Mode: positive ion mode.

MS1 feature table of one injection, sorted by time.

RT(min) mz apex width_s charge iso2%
6.95 217.107 5.6e3 9 - -
6.96 217.104 6.0e3 2 - -
6.96 115.964 4.9e3 74 - -
6.96 703.575 3.8e3 19 - -
6.96 413.268 3.3e3 16 1 -
6.96 478.326 3.3e3 3 1 -
6.97 312.363 1.4e4 3 1 -
6.97 239.966 5.7e3 7 - -
6.97 273.917 4.1e3 3 - -
6.97 229.142 3.3e3 4 - -
6.97 309.204 9.5e3 3 1 -
6.97 371.172 2.7e3 2 - -
6.98 118.123 1.6e4 29 - -
6.98 126.989 2.7e3 7 - -
6.98 400.378 1.0e4 3 1 -
6.98 297.239 4.1e3 5 - -
6.98 337.105 3.6e3 33 1 -
6.99 627.532 4.9e3 32 1 -
7.00 387.206 2.8e3 3 - -
7.00 285.241 3.9e3 3 - -
7.01 198.941 1.1e4 2 - -
7.01 280.099 8.3e3 2 - -
7.01 101.951 6.9e3 2 - -
7.01 231.911 6.8e3 1 - -
7.01 151.036 5.2e3 16 - -
7.02 258.130 3.6e3 5 - -
7.02 403.232 2.6e3 2 - -
7.02 782.565 1.4e4 2 1 -
7.02 725.554 8.9e3 2 1 -
7.02 808.582 8.4e3 2 1 -
7.02 588.257 7.6e3 3 - -
7.02 810.595 7.3e3 3 1 -
7.02 302.616 6.7e3 4 - -
7.02 756.550 6.1e3 2 - -
7.02 572.368 5.2e3 2 - -
7.02 448.289 4.7e3 3 - -
7.02 399.216 4.4e3 3 - -
7.02 550.387 4.2e3 3 - -
7.02 589.175 3.3e3 3 - -
7.02 605.249 3.3e3 3 - -
7.02 753.580 3.2e3 2 - -
7.02 622.200 3.1e3 3 - -
7.02 531.255 3.1e3 2 - -
7.02 650.230 2.8e3 2 1 -
7.03 269.643 1.9e4 3 2 -
7.03 518.256 1.4e4 3 - -
7.03 480.404 8.6e3 3 1 -
7.03 500.244 7.4e3 4 - -
7.03 290.139 6.7e3 4 - -
7.03 583.267 6.1e3 3 1 -
7.03 520.773 6.0e3 3 1 -
7.03 529.255 5.7e3 3 2 -
7.03 512.284 4.6e3 2 2 -
7.03 493.808 4.4e3 2 1 -
7.03 279.612 4.2e3 2 - -
7.03 271.980 4.0e3 4 - -
7.03 760.927 3.8e3 2 2 -
7.03 579.271 3.5e3 3 - -
7.03 577.245 3.2e3 3 - -
7.03 495.238 2.8e3 3 - -
7.03 461.265 2.0e4 3 1 7
7.03 310.309 1.9e4 3 1 -
7.03 963.638 1.5e4 2 1 -
7.03 504.536 8.7e3 2 - -
7.03 483.945 6.7e3 2 - -
7.03 985.607 6.1e3 2 1 25
7.03 530.255 3.8e3 3 - -
7.03 475.280 3.3e3 7 - -
7.03 464.536 3.2e3 2 - -
7.03 270.625 2.7e3 4 - -
7.03 367.184 2.7e3 2 - -
7.04 273.163 8.4e3 4 - -
7.04 781.948 4.0e3 3 2 -
7.04 177.957 3.4e3 5 - -
7.04 533.812 2.7e3 3 2 -
7.05 514.333 1.2e4 3 2 -
7.05 541.294 9.1e3 3 2 -
7.05 491.793 3.1e3 3 2 -
7.05 550.783 2.6e3 2 2 -
7.05 526.173 1.0e4 2 - -
7.05 531.309 8.3e3 3 2 -
7.05 291.646 5.1e3 4 2 -
7.05 794.991 4.7e3 3 2 -
7.05 283.175 4.6e3 3 - -
7.05 500.800 3.7e3 4 - -
7.05 510.770 3.1e3 3 2 -
7.05 847.515 2.8e3 3 2 -
7.06 627.470 1.6e4 2 1 -
7.06 805.025 1.2e4 2 2 -
7.06 535.356 1.1e4 3 2 -
7.06 184.074 8.5e3 3 - -
7.06 808.027 8.1e3 2 2 -
7.06 311.163 7.8e3 4 2 -
7.06 273.670 5.8e3 3 - -
7.06 283.661 4.9e3 2 - -
7.06 312.161 3.8e3 4 2 -
7.06 839.523 3.4e3 2 2 -
7.06 580.296 3.0e3 2 - -
7.06 563.824 2.7e3 3 - -
7.06 314.029 2.6e3 4 - -
7.06 625.313 1.6e4 4 - -
7.06 552.329 1.4e4 3 2 -
7.06 646.279 1.4e4 4 1 24
7.06 592.346 1.3e4 4 1 18
7.06 554.333 1.1e4 3 2 -
7.06 294.189 1.0e4 3 2 -
7.06 626.302 1.0e4 4 1 31
7.06 614.336 1.0e4 4 1 -
7.06 315.649 6.9e3 3 2 -
7.06 333.622 3.8e3 4 2 -
7.06 619.297 3.7e3 3 - -
7.06 375.214 3.5e3 3 3 -
7.06 272.659 3.1e3 2 - -
7.06 797.034 3.0e3 2 1 -
7.06 332.133 2.9e3 4 - -
7.06 593.813 2.7e3 3 - -
7.06 388.204 2.6e3 4 2 -
7.07 332.627 8.8e3 4 2 -
7.07 303.193 7.3e3 3 2 -
7.07 630.304 6.1e3 4 - -
7.07 585.829 4.2e3 3 2 -
7.07 571.303 3.8e3 3 2 -
7.07 299.653 3.1e3 4 2 -
7.07 604.310 2.6e3 4 - -
7.07 323.638 1.8e4 4 2 -
7.07 370.366 9.0e3 4 1 -
7.07 324.638 3.1e3 5 - -
7.08 600.402 9.3e3 3 1 -
7.08 735.417 5.1e3 3 1 -
7.08 622.384 3.8e3 2 - -
7.08 258.133 2.9e3 4 - -
7.10 468.442 4.6e3 2 1 -
7.10 429.318 3.1e3 3 - -
7.11 396.383 3.6e3 3 1 -
7.11 752.553 3.3e3 5 - -
7.11 280.263 2.7e3 3 - -
7.12 363.311 2.8e3 3 - -
7.13 341.266 9.4e3 3 1 -
7.13 441.297 7.0e3 3 1 -
7.13 385.291 5.0e3 4 - -
7.13 273.646 3.3e3 2 - -
7.13 530.321 6.5e3 3 1 -
7.14 466.328 8.9e3 3 - -
7.14 297.239 5.8e3 3 1 -
7.14 367.322 2.6e3 3 - -
7.14 272.933 2.6e3 12 - -
7.15 425.266 1.4e4 3 1 -
7.15 403.282 5.1e3 3 1 -
7.15 572.368 1.6e4 3 1 7
7.15 294.670 1.3e4 3 - -
7.15 225.914 6.2e3 3 - -
7.15 239.969 4.3e3 10 - -
7.15 273.914 4.0e3 5 - -
7.15 229.142 3.9e3 10 - -
7.16 634.340 3.8e3 3 1 -
7.16 472.364 3.1e3 18 - -
7.17 450.317 4.5e3 2 1 -
7.17 239.966 4.2e3 3 - -
7.17 229.139 3.8e3 2 - -
7.18 184.003 4.6e3 25 - -
7.18 232.890 2.8e3 23 - -
7.18 421.275 2.6e3 3 - -
7.19 217.104 6.2e3 3 - -
7.19 564.261 3.9e3 8 - -
7.19 485.113 3.6e3 3 - -
7.19 548.295 5.8e3 10 1 -
7.20 471.138 3.5e3 3 1 -
7.21 359.150 1.4e4 3 1 -
7.21 285.221 7.5e3 3 1 -
7.21 325.202 7.1e3 3 - -
7.21 347.195 3.6e3 3 - -
7.21 267.210 2.8e3 2 - -
7.21 409.165 4.8e3 3 1 -
7.22 300.288 3.7e3 3 - -
7.22 282.635 3.3e3 5 - -
7.22 485.301 7.0e3 3 2 -
7.22 753.571 2.6e3 5 - -
7.23 466.721 1.8e4 2 - -
7.23 294.316 1.5e4 3 1 -
7.23 461.234 1.4e4 3 1 -
7.23 522.247 1.2e4 3 1 39
7.23 782.565 9.2e3 3 1 14
7.23 485.306 8.5e3 3 2 -
7.23 550.282 7.8e3 3 1 -
7.23 484.251 7.4e3 3 - -
7.23 445.269 7.1e3 3 1 -
7.23 735.415 5.3e3 3 1 -
7.23 725.554 5.0e3 3 1 -
7.23 534.303 5.0e3 3 1 21
7.23 312.327 4.2e3 3 1 -
7.23 756.552 4.1e3 3 1 -
7.23 448.318 4.0e3 3 - -
7.23 261.646 3.9e3 3 - -
7.23 258.130 2.7e3 12 - -
7.23 466.832 2.6e3 2 - -
7.24 502.261 4.4e3 3 - -
7.24 572.261 4.4e3 2 1 -
7.24 567.270 4.1e3 3 1 -
7.24 282.143 2.9e3 4 - -
7.24 392.293 2.7e3 4 - -
7.24 530.358 8.3e3 3 1 -
7.25 733.405 4.4e3 3 1 -
7.25 273.663 2.8e3 4 - -
7.25 274.673 3.5e3 4 - -
7.26 388.393 9.4e3 3 1 -
7.26 401.265 5.2e3 3 1 -
7.26 379.282 4.9e3 3 1 -
7.27 445.122 3.5e3 3 1 -
7.27 374.299 2.7e3 4 - -
7.27 273.914 3.3e3 2 - -
7.27 282.281 3.1e3 3 - -
7.28 134.117 6.2e3 61 - -
7.28 133.064 4.0e3 101 - -
7.28 445.331 3.1e3 2 - -
7.29 456.404 1.7e4 3 1 -
7.29 279.233 1.4e4 3 1 -
7.29 225.911 6.8e3 31 - -
7.29 317.180 6.3e3 3 1 -
7.29 335.153 3.5e3 6 - -
7.29 239.969 3.2e3 3 - -
7.30 167.990 2.6e3 3 - -
7.31 184.986 1.1e4 30 1 -
7.31 482.418 7.8e3 3 1 -
7.31 751.412 5.8e3 3 - -
7.32 514.328 4.0e3 3 - -
7.32 437.196 4.0e3 16 - -
7.33 377.265 1.0e4 3 1 -
7.33 439.235 8.2e3 3 1 -
7.33 337.273 7.5e3 3 - -
7.33 263.237 7.2e3 3 1 -
7.33 245.227 3.9e3 3 - -
7.33 753.559 2.6e3 5 - -
7.34 355.283 6.1e3 8 1 -
7.34 534.391 3.0e3 71 - -
7.35 536.409 2.8e3 3 - -
7.35 311.256 3.8e3 6 - -
7.36 340.395 5.5e3 4 - -
7.37 326.305 3.8e3 4 1 -
7.37 145.954 2.9e3 30 - -
7.37 445.337 2.8e3 7 - -
7.37 284.910 2.7e3 10 - -
7.37 143.959 6.6e3 17 - -
7.37 201.976 3.3e3 58 - -
7.37 344.261 2.7e3 3 1 -
7.38 273.914 3.1e3 5 - -
7.38 118.123 1.9e4 29 - -
7.38 217.107 7.4e3 16 - -
7.39 362.237 3.2e3 21 - -
7.39 186.981 4.3e3 30 - -
7.39 337.105 4.1e3 28 1 -
7.40 215.092 4.4e3 134 - -
7.41 735.416 1.7e4 2 1 9
7.41 361.234 1.6e4 28 - -
7.41 496.339 3.8e3 3 1 -
7.41 751.393 3.4e3 3 1 -
7.41 806.566 3.0e3 15 - -
7.42 516.389 2.8e3 25 - -
7.42 445.330 2.7e3 2 - -
7.43 538.384 5.9e3 2 1 -
7.43 149.081 4.6e3 30 - -
7.44 369.186 4.0e3 1 - -
7.44 166.107 2.9e3 16 - -
7.44 308.190 3.1e3 3 - -
7.45 546.486 6.9e3 8 - -
7.46 497.152 3.6e3 4 1 -
7.46 338.340 2.9e3 16 - -
7.46 460.271 2.6e3 23 - -
7.46 293.226 5.6e3 3 1 -
7.46 518.364 2.8e3 3 1 -
7.46 389.167 2.8e3 3 - -
7.47 351.217 1.8e4 3 1 14
7.47 435.180 1.1e4 3 1 -
7.47 756.551 5.5e3 5 1 -
7.47 452.169 3.8e3 3 - -
7.47 717.414 3.6e3 2 1 -
7.47 453.159 3.5e3 4 - -
7.47 382.166 2.6e3 3 - -
7.47 812.613 2.6e3 11 - -
7.47 419.205 2.8e3 3 - -
7.48 480.342 3.9e3 4 1 -
7.48 305.247 5.1e3 3 - -
7.48 753.570 3.2e3 12 - -
7.49 695.391 2.9e3 2 1 -
7.49 679.415 5.7e3 3 1 -
7.50 378.298 5.8e3 5 - -
7.51 310.314 6.4e3 2 - -
7.51 280.098 5.9e3 10 - -
7.51 382.318 3.2e3 1 - -
7.51 132.055 2.7e3 5 - -
7.51 256.263 1.3e4 4 - -
7.51 472.364 4.4e3 21 1 -
7.51 735.570 3.8e3 16 1 -
7.51 516.383 2.6e3 10 - -
7.52 623.314 1.2e4 13 1 -
7.52 753.560 3.7e3 4 - -
7.52 639.283 2.6e3 10 1 -
7.53 583.323 9.9e3 11 - -
7.53 309.243 4.7e3 2 - -
7.54 284.910 3.1e3 5 - -
7.54 311.151 1.1e4 2 1 35
7.54 334.204 5.4e3 3 1 -
7.54 293.178 3.4e3 3 - -
7.54 238.222 3.3e3 2 - -
7.54 255.232 2.6e3 3 - -
7.55 352.177 1.1e4 3 1 39
7.55 219.210 6.5e3 3 - -
7.55 318.226 4.0e3 3 1 -
7.56 753.360 1.0e4 2 1 -
7.56 755.493 7.6e3 3 - -
7.56 360.711 3.7e3 2 - -
7.56 781.393 2.9e3 2 - -
7.56 455.180 2.0e4 2 1 5
7.56 377.185 1.3e4 3 2 -
7.56 473.416 1.2e4 2 - -
7.56 159.077 1.1e4 2 - -
7.56 742.775 1.1e4 1 - -
7.56 804.397 9.8e3 3 1 -
7.56 703.448 6.1e3 3 1 -
7.56 325.138 6.0e3 2 1 -
7.56 378.184 5.7e3 2 2 -
7.56 585.316 2.9e3 3 - -
7.57 721.185 1.9e4 3 - -
7.57 529.257 5.9e3 3 - -
7.58 341.304 8.4e3 13 1 -
7.58 584.327 2.7e3 13 - -
7.58 259.170 1.5e4 2 1 -
7.58 717.682 1.5e4 2 - -
7.58 757.373 6.9e3 3 1 -
7.58 359.165 5.6e3 3 - -
7.58 565.312 5.5e3 12 - -
7.58 787.408 4.1e3 3 1 -
7.58 429.156 3.7e3 6 - -
7.58 614.449 3.2e3 3 - -
7.58 443.120 3.1e3 3 1 -
7.58 588.440 3.0e3 3 1 -
7.58 712.451 2.9e3 2 - -
7.59 669.416 2.0e4 4 1 8
7.59 235.169 1.8e4 3 1 -
7.59 788.613 1.7e4 47 - -
7.59 118.066 1.7e4 3 - -
7.59 832.578 1.2e4 3 1 -
7.59 411.181 1.1e4 5 1 -
7.59 627.532 1.0e4 41 1 -
7.59 727.567 9.2e3 3 1 -
7.59 207.137 8.3e3 3 - -
7.59 605.550 8.2e3 49 - -
7.59 705.588 7.3e3 19 1 -
7.59 603.534 6.6e3 47 1 -
7.59 834.597 6.4e3 3 - -
7.59 358.166 5.4e3 3 - -
7.59 739.397 5.3e3 3 - -
7.59 755.367 5.2e3 4 1 -
7.59 245.227 5.2e3 3 - -
7.59 835.663 4.6e3 3 - -
7.59 724.520 4.5e3 14 - -
7.59 223.170 4.5e3 2 - -
7.59 203.180 4.3e3 3 - -
7.59 577.519 4.1e3 38 1 -
7.59 790.545 4.1e3 31 1 -
7.59 592.469 4.0e3 15 1 -
7.59 249.185 3.9e3 3 - -
7.59 506.493 3.9e3 20 1 -
7.59 115.055 3.7e3 3 - -
7.59 850.560 3.7e3 3 - -
7.59 794.599 3.5e3 3 1 -
7.59 135.117 3.5e3 3 - -
7.59 177.164 3.2e3 3 - -
7.59 171.117 3.2e3 2 - -
7.59 407.254 3.1e3 5 - -
7.59 653.437 3.1e3 3 1 -
7.59 346.272 3.1e3 3 - -
7.59 191.179 2.9e3 3 - -
7.59 209.155 2.9e3 3 - -
7.59 428.172 2.8e3 5 - -
7.59 161.097 2.6e3 3 - -
7.59 828.549 1.9e4 3 1 -
7.59 687.389 1.7e4 3 1 41
7.59 752.553 1.1e4 30 - -
7.59 802.530 9.3e3 3 1 -
7.59 731.603 8.3e3 30 1 -
7.59 675.431 7.7e3 3 1 -
7.59 417.199 7.3e3 3 1 -
7.59 768.577 6.4e3 2 1 -
7.59 128.061 4.4e3 3 - -
7.59 813.682 3.9e3 40 1 26
7.59 485.187 3.6e3 3 - -
7.59 131.085 3.5e3 3 - -
7.59 776.524 3.2e3 3 - -
7.59 824.540 2.9e3 3 - -
7.59 386.254 2.8e3 4 1 -
7.59 766.567 2.6e3 2 - -
7.60 510.452 7.1e3 3 1 -
7.60 480.343 4.5e3 2 1 -
7.61 220.026 2.6e3 8 - -
7.62 740.483 3.2e3 3 - -
7.62 313.273 1.1e4 3 1 -
7.62 425.287 1.1e4 3 1 -
7.63 633.522 3.4e3 4 1 -
7.64 445.335 3.7e3 19 - -
7.65 217.107 6.2e3 8 - -
